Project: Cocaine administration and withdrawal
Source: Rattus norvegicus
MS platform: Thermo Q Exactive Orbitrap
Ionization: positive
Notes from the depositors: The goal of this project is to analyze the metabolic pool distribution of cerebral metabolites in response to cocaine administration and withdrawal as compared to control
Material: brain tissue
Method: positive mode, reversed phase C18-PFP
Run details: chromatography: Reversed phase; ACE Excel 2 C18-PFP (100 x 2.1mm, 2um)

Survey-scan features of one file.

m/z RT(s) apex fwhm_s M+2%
270.2 282 4.9e4 2 -
620.1 282 4.6e4 4 -
261.1 282 4.4e4 3 -
762.6 282 4.2e4 2 -
494.5 282 3.6e4 2 -
521.0 282 1.2e5 2 -
520.0 282 1.1e5 3 -
621.5 282 8.5e4 3 -
617.2 282 7.1e4 2 -
771.1 282 4.9e4 2 -
271.0 282 4.5e4 5 -
316.2 282 4.5e4 2 -
504.0 282 3.6e4 4 -
766.9 282 3.4e4 2 -
511.8 282 3.3e4 2 -
629.3 283 1.1e5 2 -
520.3 283 9.3e4 4 -
610.3 283 8.7e4 2 -
630.2 283 8.3e4 3 -
625.9 283 7.0e4 2 -
622.6 283 6.6e4 2 -
528.3 283 6.5e4 3 -
529.3 283 6.5e4 2 -
525.5 283 3.5e4 4 -
527.5 283 1.1e5 2 -
240.2 283 8.2e4 3 -
260.1 283 7.2e4 2 -
634.9 283 7.0e4 2 -
631.4 283 6.5e4 3 -
624.6 283 6.3e4 3 -
536.6 283 6.0e4 3 -
243.3 283 5.4e4 2 -
515.8 283 5.1e4 2 -
517.9 283 5.1e4 3 -
188.1 283 4.9e4 6 -
526.2 283 4.8e4 2 -
626.6 283 4.3e4 3 -
523.0 283 4.2e4 2 -
635.5 283 3.4e4 2 -
784.6 283 3.2e4 3 -
